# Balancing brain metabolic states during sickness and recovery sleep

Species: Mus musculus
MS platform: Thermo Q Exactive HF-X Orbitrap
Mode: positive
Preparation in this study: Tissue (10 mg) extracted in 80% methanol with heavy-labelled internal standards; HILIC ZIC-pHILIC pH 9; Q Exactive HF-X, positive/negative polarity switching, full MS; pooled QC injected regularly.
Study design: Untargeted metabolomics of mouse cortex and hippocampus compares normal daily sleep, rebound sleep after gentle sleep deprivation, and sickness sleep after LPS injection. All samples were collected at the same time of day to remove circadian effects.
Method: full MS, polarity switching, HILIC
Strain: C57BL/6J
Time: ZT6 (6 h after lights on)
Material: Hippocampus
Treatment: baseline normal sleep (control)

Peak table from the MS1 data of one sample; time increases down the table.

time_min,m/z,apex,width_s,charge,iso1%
1.11,97.0758,3.7e5,5,-,-
1.11,103.0864,3.2e5,10,-,-
1.11,140.0816,3.0e5,6,-,-
1.14,212.1016,2.7e5,6,-,-
1.16,239.1384,4.6e6,7,-,-
1.18,194.0841,5.1e6,6,-,-
1.22,385.2726,5.5e6,9,1,24
1.22,492.3225,9.7e5,8,1,29
1.22,766.5572,4.3e5,7,1,36
1.22,671.3089,2.9e5,9,1,41
1.22,212.0890,2.9e5,16,-,-
1.22,867.5147,2.7e5,8,1,64
1.24,475.2959,2.0e6,9,1,28
1.24,884.5412,1.6e6,9,1,66
1.24,577.5176,1.3e6,9,1,50
1.24,672.3406,6.4e5,8,1,43
1.24,440.2664,3.7e5,9,-,-
1.24,384.5809,3.6e5,8,-,-
1.24,710.3175,3.5e5,9,-,-
1.24,419.2333,3.3e5,8,-,-
1.26,515.2885,2.1e6,8,1,23
1.26,625.5176,1.7e6,7,1,39
1.26,812.5415,1.2e6,8,1,44
1.26,834.5257,8.1e5,8,1,55
1.26,880.5101,8.0e5,8,1,55
1.26,352.2966,4.9e5,8,-,-
1.26,655.3141,4.9e5,8,1,39
1.26,840.5728,4.2e5,10,1,48
1.26,434.7790,4.0e5,10,-,-
1.26,603.5331,3.9e5,9,1,41
1.26,290.1885,3.8e5,7,-,-
1.26,263.0073,3.8e5,9,-,-
1.26,532.3150,3.3e5,7,-,-
1.26,82.9891,3.3e5,8,-,-
1.26,810.5258,3.1e5,7,1,70
1.26,362.2760,2.6e5,11,-,-
1.28,627.5333,3.6e6,7,1,45
1.28,339.2884,1.7e6,17,1,23
1.28,551.3330,1.6e6,9,1,26
1.28,599.5019,1.5e6,9,1,46
1.28,788.5415,1.5e6,8,1,49
1.28,790.5576,1.2e6,7,1,43
1.28,904.5888,1.1e6,7,1,50
1.28,651.5329,9.4e5,9,1,49
1.28,530.3227,6.8e5,9,-,-
1.28,762.5260,6.7e5,7,1,38
1.28,902.5731,5.9e5,7,1,52
1.28,887.5626,5.3e5,7,1,62
1.28,322.2732,5.3e5,7,-,-
1.28,92.9474,3.6e5,6,-,-
1.28,876.5571,3.5e5,7,1,63
1.28,808.5100,3.0e5,9,1,53
1.28,605.5491,2.9e5,8,-,-
1.28,416.2666,2.7e5,7,-,-
1.28,469.3277,2.7e5,7,-,-
1.28,460.2927,2.7e5,8,-,-
1.30,548.3334,2.0e6,8,1,32
1.30,347.1691,1.3e6,7,1,18
1.30,293.1901,1.2e6,17,2,25
1.30,532.3385,1.2e6,9,1,30
1.30,546.3178,6.0e5,8,-,-
1.30,449.1478,5.3e5,8,-,-
1.30,554.3060,4.8e5,9,1,37
1.30,357.1664,4.7e5,6,-,-
1.30,644.3908,3.8e5,7,-,-
1.30,557.2859,3.6e5,7,-,-
1.30,466.1743,3.3e5,7,-,-
1.30,616.3593,3.2e5,7,-,-
1.30,511.3018,3.1e5,7,-,-
1.30,604.3579,3.1e5,6,-,-
1.30,618.3747,3.1e5,6,-,-
1.30,185.0805,2.7e5,7,-,-
1.30,585.3733,2.6e5,6,-,-
1.31,88.0755,5.7e6,7,-,-
1.31,299.1611,2.4e6,16,1,12
1.31,504.3072,1.1e6,8,1,31
1.31,520.3022,1.1e6,8,-,-
1.31,562.3488,1.0e6,7,1,35
1.31,319.2260,6.3e5,8,-,-
1.31,546.3538,5.5e5,6,-,-
1.31,303.2309,4.9e5,9,-,-
1.31,416.2267,4.2e5,8,-,-
1.31,301.2155,3.3e5,6,-,-
1.31,253.2156,2.8e5,4,-,-
1.33,107.0485,1.3e6,4,-,-
1.33,297.2416,6.4e5,12,-,-
1.33,295.1897,5.9e5,10,-,-
1.33,560.3330,5.6e5,8,-,-
1.33,246.1516,5.3e5,8,-,-
1.33,840.5514,5.0e5,4,-,-
1.33,544.3386,3.9e5,8,-,-
1.33,271.2259,3.9e5,6,-,-
1.35,774.5411,5.7e6,7,1,45
1.35,750.5422,4.4e6,7,1,57
1.35,766.5369,4.0e6,6,1,51
1.35,752.5574,3.5e6,7,1,48
1.35,740.5208,2.7e6,7,1,57
1.35,728.5567,2.6e6,8,1,46
1.35,744.5519,1.8e6,8,1,57
1.35,724.5255,1.8e6,7,1,49
